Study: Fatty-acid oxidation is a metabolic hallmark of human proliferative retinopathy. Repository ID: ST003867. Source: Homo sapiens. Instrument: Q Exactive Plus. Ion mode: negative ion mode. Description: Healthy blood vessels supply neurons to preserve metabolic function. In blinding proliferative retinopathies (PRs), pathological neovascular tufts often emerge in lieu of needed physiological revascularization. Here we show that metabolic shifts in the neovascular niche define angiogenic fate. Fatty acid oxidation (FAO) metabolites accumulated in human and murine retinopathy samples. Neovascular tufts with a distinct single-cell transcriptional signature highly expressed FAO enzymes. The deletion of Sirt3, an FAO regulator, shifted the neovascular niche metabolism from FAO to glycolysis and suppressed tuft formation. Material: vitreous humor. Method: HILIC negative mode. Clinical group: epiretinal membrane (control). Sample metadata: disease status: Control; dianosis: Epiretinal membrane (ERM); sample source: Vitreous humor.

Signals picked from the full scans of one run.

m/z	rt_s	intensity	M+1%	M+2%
142.021	300	3.8e6	-	-
127.001	300	4.3e6	-	-
94.981	300	2.7e6	-	-
142.020	301	4.4e6	-	-
156.991	301	2.2e6	-	-
127.001	302	4.6e6	-	-
89.024	302	3.6e6	-	-
127.001	304	4.3e6	5	-
94.981	304	3.2e6	-	-
94.981	305	3.5e6	-	-
94.981	305	3.5e6	-	-
127.002	305	3.6e6	-	-
99.006	305	2.0e6	-	-
186.974	306	6.6e6	-	-
176.043	307	2.7e6	-	-
96.976	308	3.1e6	-	-
87.009	310	3.1e6	-	-
127.001	310	3.8e6	-	-
99.006	310	2.0e6	-	-
96.976	311	4.6e6	-	-
94.981	312	4.6e6	-	-
127.001	312	3.7e6	-	-
99.006	312	2.0e6	-	-
174.954	314	4.7e6	-	-
96.976	314	4.9e6	-	-
127.001	314	3.5e6	-	-
173.009	315	6.8e6	-	-
96.976	315	4.9e6	-	-
89.024	315	4.9e6	4	-
87.009	315	4.2e6	-	-
127.001	315	3.5e6	-	-
98.972	315	2.3e6	-	-
127.001	316	3.4e6	-	-
94.981	317	4.6e6	-	-
89.024	319	4.3e6	-	-
167.021	320	2.9e7	5	-
87.009	320	4.2e6	-	-
154.948	320	3.5e6	-	-
156.991	320	2.8e6	-	-
99.006	320	1.9e6	-	-
127.001	321	2.9e6	-	-
87.009	322	4.4e6	-	-
89.024	322	3.9e6	-	-
127.001	323	3.0e6	-	-
94.981	324	5.0e6	-	-
87.009	324	4.7e6	-	-
96.976	326	2.4e6	-	-
87.009	326	4.9e6	-	-
94.981	326	4.9e6	-	-
89.024	326	4.1e6	-	-
127.001	326	3.0e6	-	-
127.001	328	2.8e6	-	-
94.981	329	5.0e6	-	-
94.981	330	6.0e6	-	-
89.024	330	4.1e6	-	-
87.009	331	5.2e6	-	-
94.981	332	5.3e6	-	-
89.024	333	4.0e6	-	-
127.001	333	2.6e6	-	-
89.024	338	3.8e6	-	-
87.009	339	5.4e6	-	-
156.991	341	2.9e6	-	-
89.024	343	3.5e6	-	-
94.981	344	5.8e6	-	-
89.024	344	3.5e6	-	-
87.009	346	5.6e6	-	-
87.009	348	4.9e6	-	-
127.001	348	2.4e6	-	-
87.009	350	5.4e6	-	-
127.001	350	2.2e6	-	-
89.024	351	3.5e6	-	-
87.009	352	5.1e6	-	-
127.001	352	2.0e6	-	-
87.009	355	4.6e6	-	-
127.001	357	2.0e6	-	-
87.009	359	4.4e6	-	-
87.009	361	4.3e6	-	-
94.981	362	6.3e6	-	-
94.981	364	6.0e6	-	-
87.009	365	4.0e6	-	-
89.024	366	3.2e6	-	-
87.009	367	3.8e6	-	-
94.981	367	6.5e6	-	-
94.981	374	6.8e6	-	-
89.024	374	3.0e6	-	-
87.009	376	2.9e6	-	-
94.981	376	6.1e6	-	-
87.009	377	3.0e6	-	-
94.981	378	6.6e6	-	-
89.024	379	2.8e6	-	-
87.009	382	2.4e6	-	-
89.024	382	2.7e6	-	-
87.009	384	2.1e6	-	-
89.024	384	2.7e6	-	-
94.981	386	6.6e6	-	-
87.009	386	2.2e6	-	-
89.024	387	2.6e6	-	-
94.981	391	6.9e6	-	-
89.024	391	2.7e6	-	-
94.981	392	6.5e6	-	-
89.024	393	2.5e6	-	-
89.024	395	2.6e6	-	-
94.981	397	7.1e6	-	-
89.024	397	2.5e6	-	-
94.981	398	6.0e6	-	-
94.981	400	6.7e6	-	-
89.024	401	2.5e6	-	-
94.981	401	6.5e6	-	-
94.981	403	6.5e6	-	-
89.024	404	2.4e6	-	-
94.981	405	7.0e6	-	-
89.024	407	2.4e6	-	-
89.024	410	2.3e6	-	-
94.981	414	7.2e6	-	-
94.981	415	7.2e6	-	-
94.981	417	7.0e6	-	-
89.024	418	2.2e6	-	-
94.981	420	8.1e6	-	-
89.024	424	2.0e6	-	-
155.002	424	2.5e6	-	-
94.981	425	7.3e6	-	-
94.981	429	6.9e6	-	-
174.041	429	1.3e7	-	-
154.948	430	5.6e6	-	-
89.024	431	2.1e6	-	-
161.046	431	2.9e6	7	-
94.981	434	7.6e6	-	-
89.024	434	2.1e6	-	-
172.958	434	3.3e7	-	-
94.981	436	7.4e6	-	-
131.035	437	2.7e6	-	-
155.002	437	2.6e6	-	-
172.958	438	3.4e7	-	-
89.024	439	2.0e6	-	-
117.019	440	2.0e7	5	1
94.981	440	7.9e6	-	-
73.029	440	2.1e6	4	-
115.004	441	2.1e6	-	-
155.002	442	2.4e6	-	-
94.981	442	7.6e6	-	-
94.981	444	7.8e6	-	-
115.004	444	3.3e6	6	-
133.014	444	1.3e7	4	1
89.024	444	2.2e6	-	-
155.002	445	2.6e6	-	-
147.030	446	3.3e6	-	-
94.981	448	8.1e6	-	-
76.970	448	2.0e6	-	-
155.002	449	2.7e6	-	-
94.981	451	8.3e6	-	-
155.002	455	2.4e6	-	-
103.004	455	2.3e6	-	-
76.970	456	2.0e6	-	-
94.981	456	8.2e6	-	-
155.002	456	2.6e6	-	-
87.045	456	2.1e6	5	-
94.981	458	7.9e6	-	-
76.970	459	2.0e6	-	-
155.002	460	2.6e6	-	-
94.981	462	8.7e6	-	-
155.002	462	2.8e6	-	-
76.970	462	2.2e6	-	-
165.041	463	3.1e6	-	-
209.031	463	1.9e6	7	-
94.981	464	8.7e6	-	-
155.002	464	2.8e6	-	-
94.981	466	9.3e6	-	-
76.970	469	2.3e6	-	-
94.981	469	9.5e6	-	-
96.960	471	3.4e6	-	-
76.970	472	2.3e6	-	-
155.002	472	2.7e6	-	-
96.960	473	1.1e7	-	-
94.981	473	9.3e6	-	-
96.960	473	1.3e7	0	1
76.970	473	2.2e6	-	-
171.067	473	1.9e6	8	-
155.002	474	2.7e6	-	-
88.988	474	2.0e6	3	-
94.981	474	9.5e6	-	-
96.960	475	1.1e7	-	-
94.981	476	9.4e6	-	-
155.002	477	2.8e6	-	-
94.981	479	8.6e6	-	-
76.970	482	2.0e6	-	-
94.981	484	8.6e6	-	-
155.002	484	2.7e6	-	-
76.970	484	2.2e6	-	-
94.981	486	9.1e6	-	-
155.002	486	3.0e6	-	-
76.970	488	2.2e6	-	-
94.981	490	9.5e6	-	-
76.970	493	2.1e6	-	-
94.981	495	9.3e6	-	-
155.002	496	3.1e6	-	-
76.970	496	2.2e6	-	-
121.030	498	2.2e6	-	-
155.002	498	3.1e6	-	-
165.019	499	5.0e6	9	1
121.030	499	2.6e6	8	-
